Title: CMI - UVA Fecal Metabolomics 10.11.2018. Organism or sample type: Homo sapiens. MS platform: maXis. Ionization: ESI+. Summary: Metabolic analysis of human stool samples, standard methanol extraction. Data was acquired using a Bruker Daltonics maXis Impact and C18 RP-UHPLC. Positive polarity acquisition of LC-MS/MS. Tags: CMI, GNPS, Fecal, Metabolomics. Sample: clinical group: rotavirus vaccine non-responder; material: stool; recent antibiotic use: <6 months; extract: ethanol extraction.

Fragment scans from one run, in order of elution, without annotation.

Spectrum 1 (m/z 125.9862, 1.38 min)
Strong (over 25%): 84.9585 | Medium (5 to 25%): 84.0436,88.9289,99.0042,107.0607,109.0296 | Weak (up to 5%): 86.9663,102.9623

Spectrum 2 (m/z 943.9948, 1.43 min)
Strong (over 25%): 943.9901 | Medium (5 to 25%): 304.0602,325.0895,337.8968,436.5249,439.0096,450.4026,495.9337,516.6756,654.9224,689.8325,731.0892,809.1812,836.7541

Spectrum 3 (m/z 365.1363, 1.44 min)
Strong (over 25%): 365.1389 | Medium (5 to 25%): 86.0942,123.0146,158.9983,195.0962,215.0158,233.0797,253.0693,309.0836,309.1562,327.1574,329.1706,331.1806,347.1889

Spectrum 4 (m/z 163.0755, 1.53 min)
Strong (over 25%): 84.9589,105.0331,163.0771 | Medium (5 to 25%): 98.9767,104.0325,113.0221,116.9895,117.0258,118.9409,134.0582,138.9618,139.0271,144.9943,161.0085

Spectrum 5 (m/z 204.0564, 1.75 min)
Strong (over 25%): 84.9584 | Medium (5 to 25%): 88.0751,102.9713,118.9408,121.0647,125.0999,126.0584,145.0165,160.9874,161.9771,167.0053,168.9232,169.1235,179.0365

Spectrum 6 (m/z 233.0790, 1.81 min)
Strong (over 25%): 85.0268,233.0803 | Medium (5 to 25%): 84.9594,106.0374,110.0805,113.9644,125.9901,143.9944,144.9553,162.0088,162.9674,173.0759,193.0023,195.9137

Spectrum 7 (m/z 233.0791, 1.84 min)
Strong (over 25%): 84.9585,85.0264,193.0038,233.0800 | Medium (5 to 25%): 100.9696,100.9904,128.9890,144.0001,144.1004,148.9975,173.0788,174.9904,181.0363,214.1479

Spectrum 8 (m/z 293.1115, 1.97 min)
Strong (over 25%): 293.1077 | Medium (5 to 25%): 86.0949,97.0628,109.0274,111.0923,129.0929,149.0120,156.9823,159.0332,190.9683,206.9816,211.0524,222.9699,259.1701

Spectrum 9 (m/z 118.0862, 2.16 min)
Strong (over 25%): 118.0859 | Weak (up to 5%): 103.0544

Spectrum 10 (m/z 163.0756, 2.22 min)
Strong (over 25%): 84.9589,105.0338,163.0768 | Medium (5 to 25%): 77.0384,84.9807,86.9663,100.9924,102.9693,106.0367,116.9960,117.9837,127.0359,132.9691,146.9968

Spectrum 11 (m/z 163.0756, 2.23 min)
Strong (over 25%): 84.9598,105.0339,163.0774 | Medium (5 to 25%): 78.9956,79.0506,91.0525,100.9917,102.9704,118.9461,128.0221,139.9847,145.0182,145.9534,147.0692

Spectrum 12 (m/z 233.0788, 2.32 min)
Strong (over 25%): 233.0816 | Medium (5 to 25%): 84.9598,85.0279,100.9896,102.9735,113.9635,125.9831,143.9976,144.9573,166.0157,181.0383,193.0017,207.0547,208.9721

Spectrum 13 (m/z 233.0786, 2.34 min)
Strong (over 25%): 233.0800 | Medium (5 to 25%): 84.9593,128.9877,144.9576,162.9699,181.0405,192.9979,196.1690 | Weak (up to 5%): 125.9905,152.9996,161.9874,165.0097,179.9705,200.9752

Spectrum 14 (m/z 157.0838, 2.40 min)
Strong (over 25%): 157.0827 | Medium (5 to 25%): 94.9433,97.0280,97.9558,106.9633,111.0790,113.0092,130.0636,131.0018,132.0057,141.0927,146.9635,148.1152

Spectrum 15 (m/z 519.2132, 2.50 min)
Strong (over 25%): 146.0602,188.0708,205.0988 | Medium (5 to 25%): 115.0526,118.0652,144.0789,189.0746,206.0999 | Weak (up to 5%): 132.0804,142.0652,143.0733

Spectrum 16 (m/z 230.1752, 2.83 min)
Strong (over 25%): 184.1703,230.1772 | Medium (5 to 25%): 86.0593,117.0530,130.0661,166.1565,185.1743,193.1214,195.1033,211.1329,212.1650 | Weak (up to 5%): 82.0656,153.0250,153.0949

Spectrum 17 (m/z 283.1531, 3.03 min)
Strong (over 25%): 283.1506 | Medium (5 to 25%): 81.0662,93.0701,97.0633,105.0325,107.0484,107.0835,125.0605,133.0632,165.0705,183.0916,198.0490,237.1934,249.1762

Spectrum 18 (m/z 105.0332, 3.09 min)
Strong (over 25%): 77.0378,105.0335 | Medium (5 to 25%): 95.0485

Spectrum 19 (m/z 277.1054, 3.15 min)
Strong (over 25%): 277.1063 | Medium (5 to 25%): 94.0783,105.0297,120.0810,125.0960,135.0811,149.0598,150.0613,153.0919,188.0741,196.0750,202.0317,203.1262,275.2207

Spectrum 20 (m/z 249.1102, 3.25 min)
Strong (over 25%): 249.1115 | Medium (5 to 25%): 91.0522,119.0854,125.0908,139.0105,196.0691,213.0925,231.1396,241.1366 | Weak (up to 5%): 81.0719,155.0778,180.0405,211.1773,212.0711

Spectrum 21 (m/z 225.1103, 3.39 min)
Strong (over 25%): 84.9581,105.0337,121.0993,149.0614,225.1102 | Medium (5 to 25%): 109.0635,120.0827,124.0823,133.1032,146.0676,152.0399,164.1158,184.0151,189.1089

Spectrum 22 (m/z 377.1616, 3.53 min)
Strong (over 25%): 258.1012 | Medium (5 to 25%): 105.0336,160.9908,179.0014,197.0117,197.0839,206.0882,215.0220,295.0853 | Weak (up to 5%): 191.0621,209.0685,277.0745

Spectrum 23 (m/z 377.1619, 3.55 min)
Strong (over 25%): 258.1015 | Medium (5 to 25%): 105.0331,160.9914,179.0007,197.0111,197.0863,206.0891,215.0231,259.0976 | Weak (up to 5%): 163.0764

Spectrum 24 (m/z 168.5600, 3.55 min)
Strong (over 25%): 105.0333,112.9920,157.0521 | Medium (5 to 25%): 95.0486,106.0366,110.9772,127.0001,128.9890,130.9958,144.9558,148.0466,150.1338,166.0580,166.0741

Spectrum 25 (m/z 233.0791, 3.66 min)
Strong (over 25%): 233.0799 | Medium (5 to 25%): 82.9816,101.0611,134.0375,199.1196,217.1441 | Weak (up to 5%): 79.0539,84.9585,97.0994,105.0272,199.0121,201.0962,206.0910,210.0999

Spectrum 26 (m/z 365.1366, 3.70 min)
Strong (over 25%): 365.1400 | Medium (5 to 25%): 95.0135,99.0784,114.9658,128.0700,136.0513,149.1312,179.0011,193.0513,219.1188,229.0763,262.1978,273.1797,331.2952

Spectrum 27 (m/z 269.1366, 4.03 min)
Strong (over 25%): 269.1377 | Medium (5 to 25%): 95.0929,123.0797,145.1078,165.0061,172.9821,208.0776,221.0745,238.0098,238.1200 | Weak (up to 5%): 121.1057,165.0855,224.1717,227.1647

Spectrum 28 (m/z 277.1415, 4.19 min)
Strong (over 25%): 277.1426 | Medium (5 to 25%): 95.0870,137.1386,150.8368,170.0624,173.0962,193.0279,204.1770,212.2111,235.1702,236.1181,245.1234,267.1318,275.2656

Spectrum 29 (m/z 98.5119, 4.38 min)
Strong (over 25%): 77.9995,85.0227,87.0056,96.0092

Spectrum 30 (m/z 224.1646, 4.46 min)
Strong (over 25%): 224.1677 | Medium (5 to 25%): 87.0434,105.0322,136.0362,136.0718,206.1470,215.0260 | Weak (up to 5%): 115.0085,123.0385,134.0597,144.1116,181.0370,185.0949,198.9521

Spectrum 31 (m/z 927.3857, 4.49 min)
Strong (over 25%): 790.9837,923.0062,924.0108,927.3829 | Medium (5 to 25%): 117.0686,229.9213,232.9198,236.9592,245.9355,247.9328,250.9139,678.9750,807.3315,867.3602

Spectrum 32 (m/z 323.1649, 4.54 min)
Strong (over 25%): 119.0843,133.0665,161.0611,176.0824,189.0910,281.1190,321.2712,323.1684 | Medium (5 to 25%): 107.0504,147.0832,151.0736,167.0831,230.1278,321.1972

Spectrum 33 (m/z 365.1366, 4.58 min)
Strong (over 25%): 365.1387 | Medium (5 to 25%): 115.0785,191.0938,193.1266,311.1533,315.7029,363.2153,363.2525 | Weak (up to 5%): 83.0811,111.0853,160.9911,177.1307,282.0858,291.0990

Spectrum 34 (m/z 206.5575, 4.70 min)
Strong (over 25%): 105.0335,179.0019 | Medium (5 to 25%): 77.0389,106.0368,117.0010,150.9753,160.9930,195.0462,197.0128 | Weak (up to 5%): 81.0351,97.0443,99.0806,182.9768

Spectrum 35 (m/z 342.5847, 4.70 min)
Strong (over 25%): 105.0331,149.0595,283.0278 | Medium (5 to 25%): 77.0363,106.0360,150.0628,150.9845,163.0749,238.9978,265.0154,285.0284 | Weak (up to 5%): 212.9880

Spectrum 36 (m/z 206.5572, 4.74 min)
Strong (over 25%): 105.0336,179.0007,197.0129 | Medium (5 to 25%): 79.9842,94.0633,107.0731,110.9522,117.0013,139.1112,143.0835,149.0629,154.9637,176.1231,184.9901

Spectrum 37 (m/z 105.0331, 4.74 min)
Strong (over 25%): 77.0372,105.0331 | Medium (5 to 25%): 81.0320,95.0489 | Weak (up to 5%): 78.0399

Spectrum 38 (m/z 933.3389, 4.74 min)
Strong (over 25%): 160.9901,179.0020,469.0476,619.2253,620.2290 | Medium (5 to 25%): 149.0562,197.0134,215.0221,249.0469,267.0571,337.1052,451.0398,621.2357,637.2282

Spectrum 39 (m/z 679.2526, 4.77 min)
Strong (over 25%): 337.1060,365.1359 | Medium (5 to 25%): 129.0688,338.1243,366.1384,619.2267 | Weak (up to 5%): 160.9906,223.1292,243.0990,260.1776,337.2021,338.0957,371.0742,409.1630

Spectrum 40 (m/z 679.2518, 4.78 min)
Strong (over 25%): 337.1089,365.1377 | Medium (5 to 25%): 95.0852,149.0605,160.9902,179.0078,199.1510,221.1224,311.1292,337.0667,338.1123,366.1357,426.0320,619.2313

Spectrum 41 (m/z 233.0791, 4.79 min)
Strong (over 25%): 173.1526,233.0799 | Medium (5 to 25%): 77.0368,105.0345,107.0881,119.0444,128.9930,129.0606,141.0459,149.0115,169.0753,175.1134,198.0217,213.0789

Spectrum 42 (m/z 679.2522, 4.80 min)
Strong (over 25%): 337.1042,365.1378 | Medium (5 to 25%): 149.0580,184.1179,227.0650,315.1436,337.2760,338.1072,357.2905,366.1429,499.3246,511.0549,619.2181,677.1818

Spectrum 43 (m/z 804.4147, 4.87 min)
Strong (over 25%): 122.0621,140.0685,152.0704,339.2884,480.3136,558.3159,559.3125,588.3289 | Medium (5 to 25%): 188.0874,283.0229,294.0708,558.2663,768.4235,786.4115

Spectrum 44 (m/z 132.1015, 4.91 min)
Strong (over 25%): 86.0953 | Medium (5 to 25%): 80.0473,87.0459,89.0044,92.9060,113.9616,132.1049

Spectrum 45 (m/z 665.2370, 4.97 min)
Strong (over 25%): 337.1075,351.1236 | Medium (5 to 25%): 338.1102,352.1251 | Weak (up to 5%): 189.0877

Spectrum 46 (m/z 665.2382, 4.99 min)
Strong (over 25%): 337.1048,351.1211 | Medium (5 to 25%): 89.0595,338.1086,352.1242 | Weak (up to 5%): 133.0838,197.0125

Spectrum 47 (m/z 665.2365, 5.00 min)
Strong (over 25%): 337.1059,351.1227,352.1238 | Medium (5 to 25%): 133.0854,338.1109

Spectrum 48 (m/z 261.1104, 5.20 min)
Strong (over 25%): 261.1117 | Medium (5 to 25%): 81.0704,84.0536,89.0606,93.0439,105.0335,113.0584,115.9551,126.9728,169.0953,196.1051,209.0588,227.0985,244.2145

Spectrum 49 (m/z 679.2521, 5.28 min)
Strong (over 25%): 337.1059,365.1366 | Medium (5 to 25%): 338.1084,366.1387

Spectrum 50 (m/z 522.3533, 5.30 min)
Strong (over 25%): 104.1065,184.0757,522.3549 | Medium (5 to 25%): 83.0843,86.0944,98.9864,121.0636,125.0002,147.9113,166.0598,186.0793,258.1064,339.2913,340.2996

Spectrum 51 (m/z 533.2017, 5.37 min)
Strong (over 25%): 105.0328,163.0752,362.1283 | Medium (5 to 25%): 160.9914,179.0014,197.0120,301.1097,363.1306,503.1391 | Weak (up to 5%): 399.1104,504.1448

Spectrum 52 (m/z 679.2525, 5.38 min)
Strong (over 25%): 337.1067,365.1365 | Medium (5 to 25%): 319.1964,337.2037,366.1462,676.4065 | Weak (up to 5%): 163.0753,338.1107

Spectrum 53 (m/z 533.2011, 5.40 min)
Strong (over 25%): 105.0331,163.0764,362.1283 | Medium (5 to 25%): 106.0372,160.9915,179.0021,197.0120,215.0225,301.1110,363.1306,399.1129,503.1382,521.1516 | Weak (up to 5%): 504.1410

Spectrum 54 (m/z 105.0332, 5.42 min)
Strong (over 25%): 77.0383,105.0329 | Medium (5 to 25%): 95.0490 | Weak (up to 5%): 78.0418,81.0333

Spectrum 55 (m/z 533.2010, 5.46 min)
Strong (over 25%): 105.0331,163.0759,301.1101,362.1282 | Medium (5 to 25%): 160.9917,179.0003,197.0122,215.0220,363.1314,399.1120,503.1418 | Weak (up to 5%): 521.1555

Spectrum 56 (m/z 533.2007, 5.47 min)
Strong (over 25%): 105.0331,163.0750,301.1093,362.1286 | Medium (5 to 25%): 160.9901,179.0020,197.0142,215.0244,363.1289,381.1033,399.1151,503.1392,504.1471,521.1487

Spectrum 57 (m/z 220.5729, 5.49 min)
Strong (over 25%): 105.0329 | Medium (5 to 25%): 77.0368,160.9930,163.0753,179.0028,197.0101,209.0683,215.0254 | Weak (up to 5%): 106.0353,184.0060,212.9821

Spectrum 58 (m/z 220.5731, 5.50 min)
Strong (over 25%): 105.0327 | Medium (5 to 25%): 77.0383,87.0468,150.9820,163.0761,178.9987,197.0158,197.1113,209.0630,215.0230 | Weak (up to 5%): 152.9914,160.9922,176.1072,198.0154

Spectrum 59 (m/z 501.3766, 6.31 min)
Strong (over 25%): 501.3777 | Medium (5 to 25%): 415.1858 | Weak (up to 5%): 129.0481,133.0909,144.0725,161.0616,177.0238,188.0895,283.1652,388.8044,413.1971,444.3308,499.3050,499.3544

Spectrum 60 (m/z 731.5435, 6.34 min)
Strong (over 25%): 377.2669 | Medium (5 to 25%): 374.2611,374.7603,375.2618,378.2682 | Weak (up to 5%): 89.0588

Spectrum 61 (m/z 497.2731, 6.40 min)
Strong (over 25%): 497.2738 | Weak (up to 5%): 89.0527,125.0202,131.0037,133.0852,164.0797,177.1158,271.1124,284.0612,285.1786,303.1824,441.1974,479.4362,495.3205

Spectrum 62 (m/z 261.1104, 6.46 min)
Strong (over 25%): 261.1119 | Medium (5 to 25%): 105.0691,107.0850,119.0823,123.1152,149.9409,150.9749,153.0077,177.1638,213.9754,233.0695,243.2147,245.2293,251.1422

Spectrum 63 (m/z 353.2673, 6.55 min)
Strong (over 25%): 353.2635 | Medium (5 to 25%): 79.0201,85.1028,97.0659,112.0263,136.9879,137.0940,150.1389,170.0302,213.0030,223.0921,232.1513,235.0905,334.2986

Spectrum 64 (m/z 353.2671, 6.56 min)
Strong (over 25%): 353.2709 | Medium (5 to 25%): 111.0679,112.0283,121.0365,182.1585,201.0432,223.0473,234.9912,235.2308,294.9889,313.2657,319.3187,331.3082,351.2505

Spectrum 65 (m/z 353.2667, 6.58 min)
Strong (over 25%): 231.1602,353.2696 | Medium (5 to 25%): 99.0629,105.0329,109.1128,112.9900,183.1452,189.0031,197.0791,200.0705,235.1442,319.1910,331.3052,333.2137

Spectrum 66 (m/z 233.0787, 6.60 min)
Strong (over 25%): 163.9838,233.0789 | Medium (5 to 25%): 88.0733,100.0353,101.0573,123.1161,146.9925,164.9818,181.9227,185.9744,189.0029,190.0021,205.9984,231.0458

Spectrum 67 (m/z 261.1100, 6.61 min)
Strong (over 25%): 261.1113 | Medium (5 to 25%): 96.0816,131.9725,133.9759,134.9761,142.9964,145.1006,160.9913,181.0349,192.1510,217.1229,243.8863,253.9671 | Weak (up to 5%): 217.0190

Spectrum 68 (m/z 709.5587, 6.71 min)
Strong (over 25%): 353.2658,354.2767,379.2835,380.2853 | Medium (5 to 25%): 331.2266,363.2657,364.1727,365.1414,377.2669,385.2618 | Weak (up to 5%): 376.2682,378.2659

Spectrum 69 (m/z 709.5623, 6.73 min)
Strong (over 25%): 353.2660,365.1373,379.2859 | Medium (5 to 25%): 135.1187,143.0865,321.2132,354.2718,366.1515,376.2744,380.2888,451.3242,706.5038,707.4474,707.4717

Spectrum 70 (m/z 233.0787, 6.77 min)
Strong (over 25%): 233.0794 | Medium (5 to 25%): 161.0804,165.1608,189.1200,191.0156,193.9755,201.0160,203.1363

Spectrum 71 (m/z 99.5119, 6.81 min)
Strong (over 25%): 78.9991,88.0026,97.0094 | Medium (5 to 25%): 82.0723,83.9915,87.0074

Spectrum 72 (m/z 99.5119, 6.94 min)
Strong (over 25%): 88.0035,97.0091,98.0049

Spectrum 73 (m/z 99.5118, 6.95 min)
Strong (over 25%): 88.0036,97.0096 | Medium (5 to 25%): 78.9975,83.9954,98.0068

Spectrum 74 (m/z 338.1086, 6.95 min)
Strong (over 25%): 338.1070 | Medium (5 to 25%): 93.0693,128.9845,164.9965,176.9911,178.9756,199.0201,203.0143,210.9637,211.0815,249.2904,266.1292,281.2579,299.1864

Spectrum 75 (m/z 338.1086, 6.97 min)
Strong (over 25%): 338.1083 | Medium (5 to 25%): 82.9426,96.9867,142.9849,155.0032,168.0174,176.0790,184.9804,193.0208,223.1019,229.0351,230.9333,258.8655,299.1793

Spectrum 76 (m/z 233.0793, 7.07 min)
Strong (over 25%): 233.0788 | Medium (5 to 25%): 115.0499,133.0673,136.1209,157.0273,162.0055,174.8668,183.1629,221.0311 | Weak (up to 5%): 175.1473

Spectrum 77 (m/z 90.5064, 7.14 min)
Strong (over 25%): 78.9974,88.0043,89.0006 | Medium (5 to 25%): 79.9959,83.9981,88.0413

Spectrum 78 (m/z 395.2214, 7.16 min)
Strong (over 25%): 116.9826,313.1662,331.1755,349.1907,367.2008,369.1942 | Medium (5 to 25%): 140.9818,140.9966,143.0017,145.0145,156.9818,174.9901,199.0021,351.1868

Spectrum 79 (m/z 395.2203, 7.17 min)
Strong (over 25%): 130.9999,174.9902,184.9865,313.1709,331.1802,333.1700,349.1923,351.1872,367.2015 | Medium (5 to 25%): 116.9733,126.9667,142.9986,158.9935,176.9850

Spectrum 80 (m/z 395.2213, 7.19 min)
Strong (over 25%): 170.9986,174.9914,177.0050,189.0038,199.0014,331.1780,349.1906,367.2042 | Medium (5 to 25%): 116.9841,147.0120,313.1694,332.1783,351.1863,369.2008

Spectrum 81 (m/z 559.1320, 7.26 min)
Strong (over 25%): 559.1295 | Medium (5 to 25%): 75.0379,165.9906,166.0982,207.0438,223.0734,224.0686,226.0428,248.9113,261.1125,287.0031,368.2161,472.9834,476.2538

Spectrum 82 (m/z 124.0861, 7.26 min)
Strong (over 25%): 124.0882 | Medium (5 to 25%): 79.0543,84.9444,115.9619,116.9719

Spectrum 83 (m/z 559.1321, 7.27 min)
Strong (over 25%): 559.1322 | Medium (5 to 25%): 75.0433,115.9670,139.0805,147.0802,223.0673,259.2095,265.2516,294.8807,300.0638,310.3072,339.1923,363.0826,372.1045

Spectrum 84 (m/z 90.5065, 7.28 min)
Strong (over 25%): 75.9311,78.9986,88.0057,88.9975

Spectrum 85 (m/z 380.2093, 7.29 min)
Strong (over 25%): 185.0092,189.0065,199.0015,199.0253,203.0223,337.1709,339.1852,357.1914,359.2038 | Medium (5 to 25%): 122.9730,140.9844,170.9948,174.9892,190.9966

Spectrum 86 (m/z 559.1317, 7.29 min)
Strong (over 25%): 559.1354 | Medium (5 to 25%): 123.0415,135.1146,147.0685,205.0709,227.8968,254.0864,277.0490,289.1726,365.1604,374.1109,374.2899,439.1359,557.2199

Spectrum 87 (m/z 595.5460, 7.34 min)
Strong (over 25%): 595.5456 | Medium (5 to 25%): 75.0249,113.0943,115.0189,135.1240,169.1549,171.0819,195.0983,230.8294,263.1365,264.1711,321.2425,361.2810,577.5367

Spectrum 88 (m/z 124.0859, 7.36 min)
Strong (over 25%): 116.9716,124.0869 | Medium (5 to 25%): 80.0472,84.0422,107.0610,115.9601

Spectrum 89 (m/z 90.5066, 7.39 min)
Strong (over 25%): 85.5192,88.0055,88.0437,88.5043,89.0034,90.5058

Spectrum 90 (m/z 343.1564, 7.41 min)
Strong (over 25%): 105.0329,163.0777 | Medium (5 to 25%): 77.0403,106.0394,123.1157,145.1042,151.0540,163.0302,164.0747,165.1646,171.9588,240.2760,261.8958,341.2609

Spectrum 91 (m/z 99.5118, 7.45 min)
Strong (over 25%): 88.0033,97.0096 | Medium (5 to 25%): 78.9994,79.9965,89.0018,96.0107,98.0043
